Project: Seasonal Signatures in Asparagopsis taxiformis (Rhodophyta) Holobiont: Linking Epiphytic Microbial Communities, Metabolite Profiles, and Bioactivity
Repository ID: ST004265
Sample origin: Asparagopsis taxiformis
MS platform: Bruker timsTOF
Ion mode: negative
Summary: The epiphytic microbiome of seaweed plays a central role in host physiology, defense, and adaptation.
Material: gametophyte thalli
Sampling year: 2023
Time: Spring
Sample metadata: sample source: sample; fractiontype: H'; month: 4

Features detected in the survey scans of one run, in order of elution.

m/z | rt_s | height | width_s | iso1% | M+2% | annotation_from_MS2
725.414 | 655 | 3.6e3 | 15 | - | - |
669.411 | 655 | 3.6e3 | 15 | - | - |
681.413 | 655 | 3.5e3 | 9 | - | - |
654.304 | 657 | 5.1e4 | 7 | 29 | 6 |
484.306 | 657 | 3.4e4 | 7 | 29 | - |
867.527 | 658 | 1.2e5 | 7 | 53 | 17 |
881.543 | 658 | 1.0e5 | 7 | 53 | 18 |
462.360 | 658 | 2.6e4 | 7 | 30 | - |
857.499 | 658 | 2.4e4 | 7 | 53 | 46 |
380.715 | 658 | 1.6e4 | 45 | - | - |
843.547 | 658 | 1.4e4 | 7 | - | - |
857.565 | 658 | 9.7e3 | 7 | - | - |
116.929 | 658 | 9.2e3 | 64 | - | - |
833.520 | 658 | 5.5e3 | 7 | - | - |
797.548 | 658 | 5.0e3 | 7 | - | - |
320.998 | 658 | 4.2e3 | 11 | - | - |
417.342 | 658 | 3.9e3 | 84 | 45 | - |
731.442 | 658 | 3.5e3 | 27 | 55 | 49 |
103.004 | 658 | 3.1e3 | 27 | - | - |
239.078 | 660 | 3.1e4 | 74 | 17 | 10 |
785.671 | 660 | 2.7e4 | 69 | 68 | 33 |
653.460 | 660 | 2.2e4 | 21 | 51 | 58 |
593.375 | 660 | 2.0e4 | 46 | 48 | 22 |
365.165 | 660 | 1.5e4 | 81 | 36 | - |
611.331 | 660 | 8.5e3 | 51 | 50 | 30 |
552.465 | 660 | 8.4e3 | 9 | 40 | - |
761.580 | 660 | 7.0e3 | 67 | 66 | 43 |
638.289 | 660 | 6.9e3 | 16 | 31 | - |
701.544 | 660 | 4.7e3 | 36 | 59 | 41 |
680.619 | 660 | 4.1e3 | 36 | 42 | - |
419.152 | 660 | 3.8e3 | 32 | - | - |
307.196 | 660 | 3.7e3 | 79 | - | - |
740.219 | 660 | 3.2e3 | 13 | - | - |
357.320 | 660 | 3.1e3 | 40 | - | - |
553.313 | 660 | 3.1e3 | 38 | - | - |
718.316 | 662 | 1.4e6 | 14 | 32 | 6 | C38H43F3N7O2S-
704.301 | 662 | 1.3e6 | 14 | 31 | 5 |
312.292 | 662 | 3.5e5 | 14 | 21 | 3 |
694.272 | 662 | 2.4e5 | 13 | 27 | 34 |
473.386 | 662 | 2.2e5 | 69 | 35 | 11 | C27H53O6-
509.363 | 662 | 1.5e5 | 24 | 39 | 43 |
533.407 | 662 | 1.3e5 | 58 | 42 | 13 |
701.595 | 662 | 7.6e4 | 48 | 52 | 22 |
677.551 | 662 | 6.6e4 | 23 | 55 | 52 |
533.353 | 662 | 5.5e4 | 51 | 43 | 18 |
423.028 | 662 | 5.5e4 | 16 | 13 | - |
850.507 | 662 | 5.0e4 | 23 | 44 | 16 |
840.479 | 662 | 3.7e4 | 23 | 48 | 41 |
579.359 | 662 | 3.5e4 | 88 | 45 | 19 |
587.341 | 662 | 3.4e4 | 29 | 37 | 49 |
864.523 | 662 | 3.0e4 | 21 | 46 | 21 |
804.502 | 662 | 2.9e4 | 23 | 47 | 17 |
641.574 | 662 | 2.7e4 | 45 | 52 | - |
409.012 | 662 | 2.3e4 | 16 | 9 | - |
551.364 | 662 | 2.2e4 | 48 | 45 | 17 |
598.276 | 662 | 2.0e4 | 14 | 32 | - |
453.272 | 662 | 1.5e4 | 55 | - | - |
443.243 | 662 | 1.3e4 | 27 | 34 | 42 |
677.450 | 662 | 1.0e4 | 43 | 53 | 30 |
597.369 | 662 | 8.2e3 | 46 | 43 | 24 |
578.270 | 662 | 7.9e3 | 16 | 30 | - |
705.582 | 662 | 6.9e3 | 21 | 47 | 36 |
715.419 | 662 | 5.3e3 | 13 | 50 | - |
716.609 | 662 | 5.0e3 | 72 | 55 | 70 |
729.627 | 662 | 4.8e3 | 45 | 56 | - |
719.553 | 662 | 4.3e3 | 18 | 59 | - |
1043.417 | 662 | 4.1e3 | 15 | - | - |
452.018 | 662 | 4.1e3 | 9 | - | - |
221.068 | 662 | 4.0e3 | 38 | - | - |
726.624 | 662 | 4.0e3 | 38 | 47 | - |
328.287 | 662 | 3.8e3 | 11 | - | - |
723.499 | 662 | 3.8e3 | 33 | 48 | - |
170.845 | 662 | 3.8e3 | 73 | - | - |
710.267 | 662 | 3.8e3 | 13 | - | - |
515.282 | 662 | 3.7e3 | 20 | - | - |
755.529 | 662 | 3.6e3 | 28 | 54 | 53 |
718.582 | 662 | 3.4e3 | 10 | - | - |
539.327 | 662 | 3.3e3 | 58 | - | - |
765.557 | 662 | 3.2e3 | 22 | 54 | - |
759.619 | 662 | 3.1e3 | 64 | 75 | - |
668.320 | 664 | 1.9e4 | 10 | 30 | - |
662.329 | 664 | 1.5e4 | 9 | 35 | - |
658.292 | 664 | 1.4e4 | 16 | 35 | - |
871.459 | 664 | 9.4e3 | 17 | 48 | 104 |
821.647 | 664 | 8.1e3 | 23 | 61 | 58 |
172.843 | 664 | 7.4e3 | 70 | - | - |
919.460 | 664 | 6.7e3 | 21 | - | - |
682.335 | 664 | 6.6e3 | 9 | - | - |
569.330 | 664 | 5.7e3 | 18 | 46 | 55 |
723.456 | 664 | 5.5e3 | 84 | 52 | 40 |
917.464 | 664 | 5.4e3 | 19 | 58 | - |
161.101 | 664 | 4.6e3 | 56 | - | - |
525.311 | 664 | 4.3e3 | 107 | - | - |
835.559 | 664 | 4.2e3 | 11 | - | - |
595.496 | 664 | 3.9e3 | 9 | - | - |
820.498 | 664 | 3.8e3 | 17 | - | - |
537.394 | 664 | 3.8e3 | 24 | - | - |
909.434 | 664 | 3.7e3 | 18 | 52 | - |
174.841 | 664 | 3.7e3 | 74 | - | - |
501.416 | 664 | 3.4e3 | 64 | 50 | - |
856.474 | 664 | 3.3e3 | 14 | - | - |
737.470 | 664 | 3.3e3 | 40 | - | - |
719.487 | 664 | 3.2e3 | 18 | - | - |
648.313 | 666 | 2.4e4 | 10 | 34 | - |
953.449 | 666 | 6.8e3 | 13 | - | - |
963.449 | 666 | 4.2e3 | 14 | 54 | - |
673.510 | 666 | 4.1e3 | 11 | - | - |
578.480 | 666 | 3.1e3 | 8 | - | - |
311.297 | 668 | 3.2e4 | 6 | - | - |
841.533 | 669 | 8.6e3 | 7 | 49 | - |
855.549 | 669 | 7.2e3 | 6 | - | - |
920.461 | 669 | 3.4e3 | 23 | 65 | - |
781.511 | 669 | 3.1e3 | 9 | - | - |
337.312 | 671 | 1.2e4 | 8 | 28 | - |
1029.402 | 671 | 5.0e3 | 16 | - | - |
564.346 | 671 | 4.1e3 | 5 | - | - |
965.449 | 671 | 4.1e3 | 11 | 43 | - |
434.310 | 673 | 2.4e4 | 7 | 26 | - |
801.575 | 673 | 2.2e4 | 21 | 51 | 16 |
815.590 | 673 | 1.6e4 | 22 | 52 | 16 |
592.436 | 673 | 4.1e3 | 14 | 42 | 38 |
343.021 | 673 | 3.2e3 | 5 | - | - |
791.545 | 674 | 5.8e3 | 21 | 52 | 55 |
823.459 | 679 | 3.2e3 | 9 | 42 | 104 |
460.344 | 680 | 2.6e4 | 6 | 33 | 6 |
353.343 | 681 | 2.1e4 | 11 | 25 | - |
326.271 | 683 | 3.6e3 | 12 | - | - |
282.281 | 684 | 4.2e4 | 10 | 20 | - |
672.274 | 684 | 9.1e3 | 10 | 28 | - |
640.302 | 684 | 4.8e3 | 15 | 34 | - |
686.310 | 685 | 2.3e5 | 11 | 29 | 5 |
700.325 | 685 | 7.6e4 | 12 | 31 | 6 |
676.280 | 685 | 1.2e4 | 12 | 26 | 38 |
516.289 | 685 | 7.6e3 | 13 | 32 | - |
476.277 | 687 | 4.0e3 | 15 | 40 | - |
496.283 | 687 | 3.6e3 | 12 | - | - |
997.611 | 694 | 1.3e4 | 11 | 62 | 24 |
983.596 | 694 | 1.1e4 | 10 | 51 | 17 |
937.591 | 696 | 5.8e3 | 12 | 62 | - |
973.568 | 698 | 3.8e3 | 13 | - | - |
154.948 | 698 | 3.3e3 | 33 | - | - |
566.481 | 698 | 3.0e3 | 11 | - | - |
237.916 | 700 | 4.8e3 | 11 | - | - |
376.857 | 701 | 3.9e3 | 10 | - | - |
318.886 | 701 | 3.2e3 | 9 | - | - |
236.917 | 702 | 3.0e4 | 11 | - | - |
238.913 | 702 | 1.5e4 | 13 | - | - |
240.909 | 702 | 3.6e3 | 12 | - | - |
178.946 | 703 | 3.7e3 | 14 | - | - |
352.864 | 713 | 4.5e3 | 27 | - | - |
246.899 | 714 | 4.2e3 | 19 | - | - |
286.891 | 715 | 4.0e3 | 18 | - | - |
118.952 | 716 | 4.0e3 | 25 | - | - |
392.857 | 720 | 3.5e3 | 25 | - | - |
408.857 | 727 | 4.6e3 | 31 | - | - |
294.905 | 729 | 2.6e4 | 41 | 6 | - |
579.813 | 729 | 6.1e3 | 23 | - | - |
632.795 | 729 | 5.9e3 | 21 | - | - |
375.872 | 729 | 4.5e3 | 25 | - | - |
312.915 | 730 | 1.2e4 | 43 | - | - |
310.879 | 730 | 4.0e3 | 54 | - | - |
930.691 | 730 | 3.3e3 | 28 | - | - |
628.773 | 730 | 3.2e3 | 31 | - | - |
522.808 | 730 | 3.1e3 | 38 | - | - |
400.869 | 731 | 4.5e4 | 32 | - | - |
347.888 | 731 | 1.4e4 | 26 | - | - |
685.778 | 731 | 3.9e3 | 19 | - | - |
140.978 | 731 | 3.9e3 | 52 | - | - |
334.897 | 732 | 3.5e4 | 40 | 5 | - |
228.932 | 732 | 2.5e4 | 49 | - | - |
440.862 | 732 | 1.8e4 | 32 | - | - |
100.986 | 732 | 1.7e4 | 41 | - | - |
612.799 | 732 | 1.4e4 | 27 | 11 | - |
824.727 | 732 | 7.8e3 | 25 | - | - |
718.763 | 732 | 6.4e3 | 23 | - | - |
546.826 | 732 | 5.5e3 | 31 | - | - |
350.871 | 732 | 5.3e3 | 46 | - | - |
416.900 | 732 | 3.7e3 | 37 | - | - |
587.800 | 732 | 3.1e3 | 25 | - | - |
188.940 | 733 | 3.6e4 | 53 | - | - |
144.976 | 733 | 2.2e4 | 42 | - | - |
416.843 | 733 | 6.5e3 | 37 | - | - |
665.782 | 733 | 5.2e3 | 22 | - | - |
417.862 | 733 | 4.4e3 | 36 | - | - |
640.783 | 733 | 3.8e3 | 27 | 51 | - |
355.875 | 733 | 3.2e3 | 28 | - | - |
367.884 | 734 | 1.4e4 | 26 | 15 | - |
559.817 | 734 | 5.0e3 | 22 | - | - |
384.877 | 734 | 4.6e3 | 34 | - | - |
408.857 | 734 | 4.6e3 | 31 | - | - |
456.836 | 734 | 4.5e3 | 35 | - | - |
206.951 | 735 | 1.5e4 | 49 | - | - |
506.834 | 735 | 1.2e4 | 32 | - | - |
310.936 | 735 | 3.3e3 | 40 | - | - |
620.786 | 735 | 3.2e3 | 22 | - | - |
117.929 | 736 | 4.4e3 | 47 | - | - |
376.908 | 736 | 4.0e3 | 40 | - | - |
270.943 | 736 | 3.0e3 | 52 | - | - |
122.968 | 738 | 9.9e3 | 53 | - | - |
401.872 | 738 | 3.5e3 | 34 | - | - |
